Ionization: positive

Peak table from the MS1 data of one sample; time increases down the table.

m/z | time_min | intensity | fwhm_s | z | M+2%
525.518 | 16.72 | 3.0e1 | 7 | - | -
574.539 | 16.72 | 2.5e1 | 10 | - | -
543.485 | 16.72 | 2.0e1 | 5 | - | -
546.503 | 16.72 | 1.9e1 | 5 | - | -
613.556 | 16.72 | 1.8e1 | 4 | - | -
215.126 | 16.72 | 1.5e1 | 8 | - | -
250.186 | 16.72 | 1.5e1 | 4 | - | -
644.603 | 16.73 | 3.5e1 | 4 | - | -
638.667 | 16.73 | 3.3e1 | 15 | - | -
603.563 | 16.73 | 2.7e1 | 5 | - | -
477.415 | 16.73 | 1.3e1 | 5 | - | -
475.403 | 16.73 | 1.2e1 | 5 | - | -
715.649 | 16.73 | 1.2e1 | 6 | - | -
759.692 | 16.73 | 1.0e1 | 4 | - | -
723.740 | 16.73 | 1.0e1 | 7 | - | -
355.279 | 16.73 | 9.1e0 | 7 | - | -
564.557 | 16.73 | 4.3e1 | 3 | - | -
551.533 | 16.73 | 2.9e1 | 7 | - | -
539.536 | 16.73 | 2.7e1 | 4 | - | -
684.636 | 16.73 | 1.8e1 | 5 | - | -
576.547 | 16.74 | 4.6e1 | 9 | - | -
688.673 | 16.74 | 3.3e1 | 4 | - | -
672.647 | 16.74 | 2.9e1 | 11 | - | -
647.638 | 16.74 | 2.8e1 | 4 | - | -
641.582 | 16.74 | 2.6e1 | 5 | - | -
105.956 | 16.74 | 1.0e1 | 5 | - | -
561.506 | 16.75 | 2.1e1 | 5 | - | -
519.476 | 16.75 | 1.4e1 | 9 | - | -
646.612 | 16.76 | 4.3e1 | 4 | - | -
658.627 | 16.76 | 3.1e1 | 5 | - | -
392.298 | 16.76 | 3.0e1 | 3 | - | -
645.592 | 16.76 | 2.9e1 | 5 | - | -
665.653 | 16.76 | 1.9e1 | 7 | - | -
721.586 | 16.76 | 1.4e1 | 4 | - | -
484.488 | 16.76 | 1.0e1 | 6 | - | -
772.749 | 16.76 | 7.1e0 | 5 | - | -
632.610 | 16.77 | 4.3e1 | 8 | - | -
568.584 | 16.77 | 4.0e1 | 14 | - | -
182.196 | 16.77 | 3.7e1 | 10 | - | -
617.574 | 16.77 | 3.2e1 | 4 | - | -
692.685 | 16.77 | 2.8e1 | 4 | - | -
579.561 | 16.77 | 2.8e1 | 7 | - | -
535.490 | 16.77 | 2.6e1 | 13 | - | -
575.538 | 16.77 | 2.1e1 | 2 | - | -
520.486 | 16.77 | 2.0e1 | 4 | - | -
691.671 | 16.77 | 2.0e1 | 3 | - | -
572.499 | 16.77 | 1.8e1 | 3 | - | -
726.684 | 16.77 | 1.4e1 | 3 | - | -
527.541 | 16.77 | 1.1e1 | 7 | - | -
596.609 | 16.78 | 4.8e1 | 7 | - | -
581.578 | 16.78 | 3.6e1 | 6 | - | -
619.591 | 16.78 | 3.5e1 | 4 | - | -
670.625 | 16.78 | 2.2e1 | 6 | - | -
638.568 | 16.78 | 1.1e1 | 5 | - | -
610.625 | 16.79 | 4.1e1 | 6 | - | -
597.625 | 16.79 | 2.3e1 | 8 | - | -
479.439 | 16.79 | 1.2e1 | 5 | - | -
608.598 | 16.79 | 4.8e1 | 4 | - | -
496.489 | 16.79 | 1.5e1 | 4 | - | -
468.459 | 16.79 | 1.0e1 | 4 | - | -
650.655 | 16.80 | 4.2e1 | 15 | - | -
621.609 | 16.80 | 3.2e1 | 6 | - | -
674.654 | 16.80 | 2.7e1 | 5 | - | -
586.529 | 16.80 | 1.9e1 | 6 | - | -
399.306 | 16.80 | 1.4e1 | 4 | - | -
734.700 | 16.80 | 1.3e1 | 5 | - | -
620.460 | 16.80 | 8.8e0 | 4 | - | -
607.600 | 16.81 | 4.3e1 | 3 | - | -
674.645 | 16.81 | 3.4e1 | 6 | - | -
525.531 | 16.81 | 2.4e1 | 6 | - | -
546.496 | 16.81 | 2.3e1 | 7 | - | -
593.470 | 16.81 | 1.7e1 | 4 | - | -
498.507 | 16.81 | 1.4e1 | 4 | - | -
610.176 | 16.81 | 1.3e1 | 4 | - | -
738.672 | 16.81 | 1.1e1 | 5 | - | -
701.697 | 16.81 | 9.1e0 | 5 | - | -
662.658 | 16.82 | 4.2e1 | 5 | - | -
536.514 | 16.82 | 3.7e1 | 11 | - | -
273.169 | 16.83 | 3.4e1 | 6 | - | -
628.560 | 16.83 | 2.8e1 | 6 | - | -
392.291 | 16.83 | 2.0e1 | 8 | - | -
526.441 | 16.83 | 1.7e1 | 5 | - | -
112.020 | 16.83 | 1.4e1 | 6 | - | -
261.135 | 16.83 | 6.1e0 | 4 | - | -
664.680 | 16.84 | 3.4e1 | 3 | - | -
497.495 | 16.84 | 1.8e1 | 5 | - | -
624.513 | 16.84 | 1.3e1 | 4 | - | -
588.549 | 16.84 | 3.8e1 | 19 | - | -
540.544 | 16.84 | 3.2e1 | 5 | - | -
628.575 | 16.84 | 2.8e1 | 4 | - | -
718.721 | 16.84 | 1.8e1 | 9 | - | -
103.963 | 16.84 | 1.7e1 | 5 | - | -
538.539 | 16.85 | 4.1e1 | 3 | - | -
563.519 | 16.85 | 2.9e1 | 7 | - | -
730.718 | 16.85 | 1.7e1 | 3 | - | -
450.409 | 16.85 | 1.2e1 | 5 | - | -
355.291 | 16.85 | 1.2e1 | 5 | - | -
449.375 | 16.85 | 1.1e1 | 4 | - | -
528.539 | 16.85 | 1.0e1 | 4 | - | -
590.564 | 16.86 | 4.6e1 | 10 | - | -
521.475 | 16.86 | 2.1e1 | 8 | - | -
583.482 | 16.86 | 1.2e1 | 4 | - | -
713.617 | 16.86 | 9.4e0 | 4 | - | -
575.534 | 16.87 | 2.8e1 | 3 | - | -
526.535 | 16.87 | 2.7e1 | 4 | - | -
508.490 | 16.87 | 2.2e1 | 3 | - | -
547.493 | 16.87 | 2.2e1 | 9 | - | -
484.488 | 16.87 | 1.5e1 | 3 | - | -
754.692 | 16.87 | 1.0e1 | 6 | - | -
524.520 | 16.88 | 3.5e1 | 7 | - | -
644.617 | 16.88 | 3.4e1 | 4 | - | -
619.607 | 16.88 | 3.0e1 | 4 | - | -
616.569 | 16.88 | 3.0e1 | 3 | - | -
414.282 | 16.88 | 2.4e1 | 5 | - | -
686.659 | 16.88 | 2.2e1 | 5 | - | -
555.460 | 16.88 | 1.6e1 | 3 | - | -
704.695 | 16.89 | 2.6e1 | 7 | - | -
569.592 | 16.89 | 2.1e1 | 6 | - | -
746.717 | 16.89 | 1.5e1 | 7 | - | -
605.572 | 16.90 | 3.7e1 | 13 | - | -
700.675 | 16.90 | 2.9e1 | 5 | - | -
553.550 | 16.90 | 2.5e1 | 3 | - | -
506.463 | 16.90 | 1.6e1 | 4 | - | -
465.423 | 16.90 | 8.1e0 | 5 | - | -
605.581 | 16.90 | 3.2e1 | 6 | - | -
536.518 | 16.90 | 3.0e1 | 4 | - | -
146.980 | 16.90 | 2.9e1 | 4 | - | -
702.674 | 16.90 | 2.4e1 | 8 | - | -
525.521 | 16.90 | 2.1e1 | 5 | - | -
494.475 | 16.90 | 2.0e1 | 7 | - | -
572.515 | 16.90 | 2.0e1 | 6 | - | -
229.143 | 16.90 | 2.0e1 | 5 | - | -
124.088 | 16.90 | 1.9e1 | 5 | - | -
519.468 | 16.90 | 1.7e1 | 4 | - | -
170.102 | 16.90 | 1.6e1 | 4 | - | -
1056.929 | 16.90 | 9.2e0 | 4 | - | -
562.532 | 16.91 | 3.8e1 | 3 | - | -
414.272 | 16.91 | 2.2e1 | 7 | - | -
703.709 | 16.91 | 1.7e1 | 6 | - | -
509.495 | 16.91 | 1.4e1 | 6 | - | -
760.776 | 16.91 | 1.0e1 | 7 | - | -
551.533 | 16.92 | 3.2e1 | 8 | - | -
182.197 | 16.92 | 2.8e1 | 3 | - | -
615.551 | 16.92 | 2.7e1 | 7 | - | -
587.524 | 16.92 | 2.5e1 | 4 | - | -
511.506 | 16.92 | 2.0e1 | 4 | - | -
261.144 | 16.92 | 7.1e0 | 5 | - | -
650.644 | 16.93 | 4.8e1 | 5 | - | -
676.657 | 16.93 | 4.2e1 | 4 | - | -
548.515 | 16.93 | 3.6e1 | 9 | - | -
579.565 | 16.93 | 3.1e1 | 9 | - | -
627.556 | 16.93 | 1.8e1 | 5 | - | -
539.530 | 16.94 | 2.8e1 | 6 | - | -
573.520 | 16.94 | 2.5e1 | 4 | - | -
250.189 | 16.94 | 2.0e1 | 3 | - | -
112.087 | 16.94 | 1.8e1 | 4 | - | -
640.539 | 16.94 | 1.4e1 | 6 | - | -
575.415 | 16.94 | 1.0e1 | 4 | - | -
568.591 | 16.95 | 4.6e1 | 4 | - | -
504.459 | 16.95 | 1.2e1 | 5 | - | -
157.084 | 16.95 | 1.1e1 | 4 | - | -
173.084 | 16.95 | 1.0e1 | 4 | - | -
650.664 | 16.96 | 3.6e1 | 5 | - | -
226.962 | 16.96 | 1.8e1 | 4 | - | -
265.968 | 16.96 | 1.7e1 | 4 | - | -
517.447 | 16.96 | 1.4e1 | 4 | - | -
171.153 | 16.96 | 1.3e1 | 11 | - | -
475.391 | 16.96 | 8.1e0 | 5 | - | -
647.639 | 16.97 | 2.2e1 | 3 | - | -
643.595 | 16.97 | 1.3e1 | 3 | - | -
721.582 | 16.99 | 1.8e1 | 4 | - | -
338.782 | 17.00 | 4.9e1 | 3 | - | -
273.171 | 17.00 | 3.6e1 | 5 | - | -
193.162 | 17.00 | 2.9e1 | 3 | - | -
313.335 | 17.00 | 2.8e1 | 2 | - | -
557.593 | 17.00 | 1.1e1 | 5 | - | -
339.664 | 17.01 | 4.0e1 | 5 | - | -
575.530 | 17.01 | 2.4e1 | 3 | - | -
697.658 | 17.01 | 2.1e1 | 3 | - | -
407.339 | 17.01 | 2.9e1 | 4 | - | -
693.710 | 17.01 | 1.9e1 | 3 | - | -
182.189 | 17.02 | 3.3e1 | 4 | - | -
619.458 | 17.02 | 1.4e1 | 5 | - | -
478.443 | 17.02 | 1.4e1 | 6 | - | -
630.596 | 17.03 | 4.6e1 | 12 | - | -
182.195 | 17.03 | 4.6e1 | 5 | - | -
565.546 | 17.03 | 4.3e1 | 8 | - | -
588.556 | 17.03 | 4.1e1 | 6 | - | -
536.516 | 17.03 | 4.0e1 | 5 | - | -
521.487 | 17.03 | 3.0e1 | 3 | - | -
701.660 | 17.03 | 2.2e1 | 4 | - | -
657.590 | 17.03 | 2.1e1 | 4 | - | -
503.438 | 17.03 | 1.6e1 | 6 | - | -
513.537 | 17.03 | 1.2e1 | 4 | - | -
607.588 | 17.04 | 4.6e1 | 12 | - | -
537.517 | 17.04 | 3.7e1 | 4 | - | -
523.507 | 17.04 | 2.2e1 | 4 | - | -
574.520 | 17.05 | 4.8e1 | 4 | - | -
567.556 | 17.05 | 3.9e1 | 3 | - | -
589.555 | 17.05 | 3.9e1 | 3 | - | -
563.534 | 17.05 | 3.6e1 | 6 | - | -
647.621 | 17.05 | 3.3e1 | 4 | - | -
532.480 | 17.05 | 2.2e1 | 5 | - | -
511.492 | 17.05 | 2.2e1 | 6 | - | -
630.583 | 17.06 | 4.5e1 | 4 | - | -
601.554 | 17.06 | 4.2e1 | 4 | - | -
649.650 | 17.06 | 3.4e1 | 4 | - | -
470.476 | 17.06 | 1.8e1 | 3 | - | -
613.534 | 17.06 | 1.7e1 | 4 | - | -
633.607 | 17.06 | 4.8e1 | 10 | - | -
605.573 | 17.06 | 4.5e1 | 6 | - | -
611.624 | 17.06 | 4.2e1 | 5 | - | -
273.169 | 17.06 | 4.1e1 | 4 | - | -
631.595 | 17.06 | 3.9e1 | 4 | - | -
510.502 | 17.06 | 3.3e1 | 11 | - | -
112.091 | 17.06 | 2.3e1 | 8 | - | -
541.554 | 17.06 | 1.7e1 | 6 | - | -
742.726 | 17.06 | 1.6e1 | 4 | - | -
770.740 | 17.06 | 1.2e1 | 5 | - | -
690.686 | 17.07 | 4.6e1 | 5 | - | -
642.582 | 17.07 | 3.7e1 | 4 | - | -
692.681 | 17.08 | 4.5e1 | 7 | - | -
413.277 | 17.08 | 4.4e1 | 4 | - | -
551.531 | 17.08 | 4.1e1 | 7 | - | -
639.650 | 17.08 | 3.2e1 | 6 | - | -
103.959 | 17.08 | 2.9e1 | 12 | - | -
158.969 | 17.08 | 1.7e1 | 7 | - | -
1055.896 | 17.08 | 1.2e1 | 5 | - | -
105.956 | 17.08 | 1.1e1 | 5 | - | -
656.610 | 17.09 | 4.2e1 | 3 | - | -
684.651 | 17.09 | 3.1e1 | 4 | - | -
505.452 | 17.09 | 2.0e1 | 7 | - | -
146.984 | 17.10 | 4.3e1 | 12 | - | -
601.542 | 17.10 | 4.1e1 | 8 | - | -
700.657 | 17.10 | 3.3e1 | 3 | - | -
663.681 | 17.10 | 3.2e1 | 5 | - | -
714.676 | 17.10 | 2.8e1 | 7 | - | -
713.669 | 17.10 | 2.3e1 | 4 | - | -
496.486 | 17.10 | 2.2e1 | 4 | - | -
484.496 | 17.10 | 1.6e1 | 5 | - | -
513.516 | 17.10 | 1.0e1 | 4 | - | -
577.546 | 17.11 | 4.2e1 | 8 | - | -
535.502 | 17.11 | 3.8e1 | 11 | - | -
508.476 | 17.11 | 3.1e1 | 10 | - | -
599.528 | 17.11 | 3.0e1 | 5 | - | -
491.425 | 17.11 | 2.0e1 | 7 | - | -
326.880 | 17.11 | 1.4e1 | 4 | - | -
647.629 | 17.12 | 3.1e1 | 3 | - | -
726.678 | 17.12 | 2.3e1 | 4 | - | -
466.440 | 17.12 | 2.2e1 | 3 | - | -
136.022 | 17.12 | 1.6e1 | 6 | - | -
149.027 | 17.12 | 1.2e1 | 7 | - | -
537.513 | 17.12 | 4.4e1 | 10 | - | -
540.545 | 17.12 | 4.2e1 | 3 | - | -
553.549 | 17.12 | 4.0e1 | 6 | - | -
498.504 | 17.12 | 3.0e1 | 4 | - | -
747.535 | 17.12 | 2.9e1 | 5 | - | -
525.521 | 17.12 | 2.6e1 | 9 | - | -
687.663 | 17.12 | 2.3e1 | 7 | - | -
759.754 | 17.12 | 9.1e0 | 6 | - | -
736.562 | 17.13 | 3.4e1 | 5 | - | -
626.637 | 17.13 | 3.0e1 | 6 | - | -
519.458 | 17.13 | 2.7e1 | 10 | - | -
615.556 | 17.14 | 3.8e1 | 9 | - | -
700.667 | 17.14 | 3.7e1 | 7 | - | -
561.503 | 17.14 | 3.5e1 | 5 | - | -
557.467 | 17.14 | 2.7e1 | 4 | - | -
673.662 | 17.14 | 2.5e1 | 6 | - | -
507.456 | 17.14 | 2.5e1 | 6 | - | -
583.604 | 17.14 | 2.4e1 | 4 | - | -
215.136 | 17.14 | 1.8e1 | 4 | - | -
229.145 | 17.14 | 1.6e1 | 7 | - | -
574.533 | 17.15 | 4.3e1 | 6 | - | -
752.545 | 17.15 | 4.2e1 | 5 | - | -
627.552 | 17.15 | 2.5e1 | 5 | - | -
685.642 | 17.15 | 1.6e1 | 9 | - | -
645.604 | 17.16 | 3.8e1 | 8 | - | -
693.694 | 17.16 | 2.5e1 | 3 | - | -
686.200 | 17.16 | 2.0e1 | 2 | - | -
514.530 | 17.16 | 1.4e1 | 5 | - | -
724.745 | 17.16 | 1.3e1 | 6 | - | -
534.502 | 17.17 | 4.3e1 | 21 | - | -
1078.873 | 17.17 | 1.5e1 | 5 | - | -
478.423 | 17.17 | 1.3e1 | 5 | - | -
786.707 | 17.17 | 1.1e1 | 4 | - | -
619.592 | 17.17 | 4.8e1 | 10 | - | -
563.532 | 17.17 | 4.7e1 | 7 | - | -
684.207 | 17.17 | 3.6e1 | 7 | - | -
512.525 | 17.17 | 3.0e1 | 4 | - | -
129.992 | 17.17 | 2.4e1 | 11 | - | -
136.026 | 17.17 | 2.2e1 | 19 | - | -
567.563 | 17.18 | 4.5e1 | 5 | - | -
637.651 | 17.18 | 3.9e1 | 6 | - | -
493.450 | 17.18 | 2.6e1 | 8 | - | -
103.960 | 17.18 | 2.4e1 | 7 | - | -
709.681 | 17.18 | 2.0e1 | 4 | - | -
406.331 | 17.18 | 2.0e1 | 4 | - | -
499.385 | 17.18 | 1.1e1 | 3 | - | -
741.711 | 17.18 | 1.0e1 | 3 | - | -
692.691 | 17.19 | 4.6e1 | 10 | - | -
704.690 | 17.19 | 4.5e1 | 2 | - | -
573.505 | 17.19 | 3.6e1 | 10 | - | -
523.509 | 17.19 | 3.0e1 | 5 | - | -
419.329 | 17.19 | 3.0e1 | 4 | - | -
718.711 | 17.19 | 2.7e1 | 4 | - | -
545.493 | 17.19 | 2.7e1 | 7 | - | -
685.224 | 17.19 | 2.6e1 | 5 | - | -
744.710 | 17.19 | 2.6e1 | 4 | - | -
149.933 | 17.19 | 1.5e1 | 7 | - | -
147.943 | 17.19 | 1.2e1 | 5 | - | -
716.688 | 17.20 | 3.4e1 | 8 | - | -
571.496 | 17.20 | 3.2e1 | 4 | - | -
413.274 | 17.20 | 3.1e1 | 5 | 1 | -
570.592 | 17.20 | 2.8e1 | 4 | - | -
112.087 | 17.20 | 2.0e1 | 7 | - | -
503.429 | 17.20 | 1.8e1 | 3 | - | -
683.639 | 17.20 | 1.6e1 | 5 | - | -
513.407 | 17.20 | 1.3e1 | 5 | - | -
1145.006 | 17.20 | 6.8e0 | 4 | - | -
561.516 | 17.21 | 3.4e1 | 5 | - | -
698.648 | 17.21 | 2.6e1 | 5 | - | -
149.936 | 17.21 | 1.0e1 | 7 | - | -
686.651 | 17.22 | 4.4e1 | 10 | - | -
688.678 | 17.22 | 4.1e1 | 5 | - | -
551.540 | 17.22 | 3.9e1 | 10 | - | -
520.489 | 17.22 | 3.6e1 | 10 | - | -
559.493 | 17.22 | 3.2e1 | 5 | - | -
525.530 | 17.22 | 2.9e1 | 4 | - | -
657.592 | 17.22 | 2.8e1 | 6 | - | -
521.490 | 17.22 | 2.8e1 | 4 | - | -
557.488 | 17.22 | 2.3e1 | 5 | - | -
484.481 | 17.22 | 1.9e1 | 4 | - | -
393.304 | 17.22 | 1.4e1 | 4 | - | -
738.713 | 17.22 | 1.3e1 | 5 | - | -
182.193 | 17.23 | 4.0e1 | 16 | - | -
656.601 | 17.23 | 3.8e1 | 8 | - | -
399.312 | 17.23 | 3.5e1 | 4 | - | -
509.482 | 17.23 | 2.6e1 | 3 | - | -
542.576 | 17.23 | 2.1e1 | 3 | - | -
491.426 | 17.23 | 1.8e1 | 4 | - | -
326.881 | 17.23 | 1.6e1 | 5 | - | -
250.183 | 17.23 | 1.6e1 | 4 | - | -
1144.006 | 17.23 | 1.3e1 | 4 | - | -
770.742 | 17.23 | 1.2e1 | 6 | - | -
443.334 | 17.23 | 3.2e1 | 10 | - | -
533.480 | 17.23 | 3.1e1 | 12 | - | -
677.672 | 17.23 | 2.9e1 | 5 | - | -
713.674 | 17.23 | 1.7e1 | 3 | - | -
591.557 | 17.24 | 4.4e1 | 3 | - | -
265.968 | 17.24 | 3.5e1 | 11 | - | -
487.378 | 17.24 | 3.2e1 | 6 | - | -
508.484 | 17.24 | 3.1e1 | 8 | - | -
495.460 | 17.24 | 1.6e1 | 9 | - | -
111.022 | 17.24 | 1.2e1 | 10 | - | -
549.517 | 17.25 | 4.6e1 | 5 | - | -
631.582 | 17.25 | 4.6e1 | 4 | - | -
603.563 | 17.25 | 4.2e1 | 3 | - | -
569.590 | 17.25 | 3.0e1 | 5 | - | -
505.459 | 17.25 | 2.3e1 | 6 | - | -
158.965 | 17.25 | 2.3e1 | 4 | - | -
718.621 | 17.25 | 1.4e1 | 3 | - | -
449.384 | 17.25 | 9.1e0 | 3 | - | -
609.598 | 17.26 | 4.6e1 | 5 | - | -
670.633 | 17.26 | 3.3e1 | 3 | - | -
226.959 | 17.26 | 3.1e1 | 13 | - | -
406.326 | 17.26 | 1.4e1 | 4 | - | -
600.549 | 17.27 | 3.9e1 | 6 | - | -
505.447 | 17.27 | 2.0e1 | 5 | - | -
215.130 | 17.27 | 2.0e1 | 7 | - | -
514.534 | 17.27 | 1.9e1 | 6 | - | -
740.692 | 17.27 | 1.7e1 | 5 | - | -
589.547 | 17.28 | 4.2e1 | 3 | - | -
486.505 | 17.28 | 1.8e1 | 9 | - | -
510.500 | 17.28 | 3.7e1 | 8 | - | -
701.681 | 17.28 | 2.0e1 | 9 | - | -
542.462 | 17.28 | 1.8e1 | 3 | - | -
721.733 | 17.28 | 1.4e1 | 6 | - | -
149.027 | 17.28 | 8.1e0 | 6 | - | -
539.534 | 17.29 | 3.7e1 | 13 | - | -
706.688 | 17.29 | 3.4e1 | 5 | - | -
705.665 | 17.29 | 3.3e1 | 4 | - | -
559.500 | 17.29 | 3.3e1 | 5 | - | -
535.499 | 17.29 | 3.1e1 | 3 | - | -
569.576 | 17.29 | 2.8e1 | 4 | - | -
112.088 | 17.29 | 2.3e1 | 10 | - | -
470.475 | 17.29 | 1.2e1 | 10 | - | -
226.954 | 17.30 | 3.7e1 | 5 | - | -
532.481 | 17.30 | 3.5e1 | 18 | - | -
583.599 | 17.30 | 3.1e1 | 2 | - | -
526.433 | 17.30 | 2.7e1 | 15 | - | -
464.404 | 17.30 | 1.5e1 | 3 | - | -
563.534 | 17.31 | 4.1e1 | 13 | - | -
744.722 | 17.31 | 2.4e1 | 7 | - | -
129.990 | 17.31 | 2.2e1 | 12 | - | -
735.724 | 17.31 | 1.7e1 | 4 | - | -
633.596 | 17.32 | 4.9e1 | 6 | - | -
672.632 | 17.32 | 4.1e1 | 3 | - | -
629.562 | 17.32 | 3.7e1 | 4 | - | -
406.335 | 17.32 | 2.5e1 | 6 | - | -
171.150 | 17.32 | 1.4e1 | 3 | - | -
